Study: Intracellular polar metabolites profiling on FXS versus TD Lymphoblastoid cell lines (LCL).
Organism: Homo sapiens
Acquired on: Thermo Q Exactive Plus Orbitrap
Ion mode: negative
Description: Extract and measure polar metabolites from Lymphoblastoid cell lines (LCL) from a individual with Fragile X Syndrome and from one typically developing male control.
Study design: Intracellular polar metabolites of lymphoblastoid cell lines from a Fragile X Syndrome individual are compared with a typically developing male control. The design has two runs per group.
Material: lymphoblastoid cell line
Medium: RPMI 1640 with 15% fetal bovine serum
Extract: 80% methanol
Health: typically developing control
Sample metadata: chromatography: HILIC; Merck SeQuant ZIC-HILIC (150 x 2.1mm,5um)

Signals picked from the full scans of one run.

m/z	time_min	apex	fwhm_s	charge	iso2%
122.024	0.28	2.5e6	57	-	-
83.024	0.30	2.6e6	13	-	-
89.023	0.30	1.1e6	6	-	-
91.029	0.30	1.0e6	51	-	-
134.035	0.30	6.6e5	13	-	-
89.023	0.40	1.1e6	7	-	-
134.035	0.40	5.0e5	9	-	-
107.035	0.52	3.5e6	20	-	-
82.028	0.52	9.1e5	51	-	-
134.035	0.52	7.9e5	12	-	-
120.056	0.52	6.8e5	28	1	-
114.018	0.52	4.7e5	45	-	-
123.044	0.59	1.0e6	23	-	-
89.023	0.62	1.1e6	23	-	-
134.035	0.76	5.2e5	6	-	-
129.091	0.81	9.3e5	9	-	-
134.035	0.88	6.6e5	15	-	-
123.044	1.03	1.0e6	176	-	-
166.053	1.03	7.0e5	44	-	-
91.029	1.08	8.1e5	9	-	-
134.035	1.08	6.5e5	13	-	-
166.053	1.17	7.0e5	13	-	-
107.035	1.22	3.0e6	28	-	-
106.040	1.37	8.0e6	12	-	-
115.075	1.37	2.7e6	15	-	-
129.091	1.37	1.2e6	47	-	-
82.029	1.37	8.4e5	7	1	-
134.035	1.37	7.4e5	7	1	-
106.040	1.47	7.7e6	10	-	-
106.040	1.64	8.3e6	6	-	-
82.028	1.64	7.1e5	13	-	-
116.927	1.66	8.9e5	12	-	-
166.054	1.71	7.5e5	97	-	-
75.007	1.76	5.4e5	7	-	-
885.552	1.85	1.5e6	10	1	21
485.283	1.86	4.5e6	10	1	6
473.283	1.86	2.2e6	10	1	5
325.185	1.88	4.5e6	10	1	2
339.200	1.88	1.0e6	10	1	-
311.169	1.88	7.2e6	9	1	2
265.148	1.88	6.0e6	7	1	5
297.153	1.91	3.6e6	9	1	5
283.265	1.93	2.4e7	9	1	2
281.249	1.93	1.4e6	11	-	-
536.506	1.93	8.2e5	10	1	-
255.233	1.93	3.0e7	10	1	1
447.135	1.93	1.8e6	9	1	5
269.132	1.95	2.6e6	7	1	-
297.244	1.95	2.1e6	9	1	3
106.040	1.97	1.2e7	11	-	-
311.187	1.97	8.9e6	8	1	2
107.035	1.97	5.7e6	26	-	-
227.201	1.97	4.6e6	10	1	-
269.213	1.97	1.9e6	8	1	-
91.029	1.97	1.4e6	6	-	-
311.223	1.97	1.4e6	9	1	-
299.259	1.97	1.4e6	9	1	-
82.029	1.97	1.2e6	14	-	-
248.080	1.97	1.1e6	9	2	-
134.035	1.97	1.1e6	6	-	-
120.056	1.97	9.6e5	78	-	-
136.051	1.97	8.6e5	6	-	-
118.040	1.97	6.6e5	45	-	-
147.067	1.97	5.6e5	9	-	-
138.066	1.97	4.6e5	6	-	-
293.176	1.98	5.0e6	9	1	2
374.245	1.98	2.1e6	9	1	3
271.156	1.98	7.0e5	9	1	-
168.989	2.00	6.2e5	7	-	-
309.171	2.00	8.6e6	9	1	2
221.154	2.00	2.0e6	10	1	-
307.156	2.00	5.7e5	10	1	10
199.170	2.02	2.2e6	10	1	-
411.239	2.02	2.0e6	10	1	4
313.239	2.02	1.3e6	10	1	-
299.202	2.02	1.1e6	9	1	-
271.228	2.02	9.3e5	9	1	-
274.049	2.02	8.8e5	8	2	-
820.574	2.02	6.7e5	27	-	-
205.159	2.02	6.6e5	14	1	-
297.171	2.02	6.4e5	11	1	-
255.161	2.02	5.5e5	10	-	-
283.192	2.02	5.5e5	9	1	-
401.088	2.02	1.1e6	8	1	4
263.166	2.02	1.0e6	7	1	-
549.105	2.02	7.3e5	7	1	7
427.234	2.04	1.7e6	9	1	-
325.166	2.04	1.0e6	14	1	-
265.181	2.04	6.7e5	10	1	-
269.140	2.05	1.6e6	9	1	-
327.182	2.07	1.4e6	9	1	-
315.254	2.07	9.9e5	9	1	-
211.134	2.07	7.4e5	10	1	-
171.138	2.09	1.1e6	10	1	-
285.207	2.09	4.6e5	13	1	-
253.145	2.10	1.2e6	7	1	-
209.094	2.11	5.7e5	7	-	-
329.191	2.12	7.1e5	7	1	4
429.250	2.14	5.4e5	14	1	-
155.107	2.16	6.3e5	33	-	-
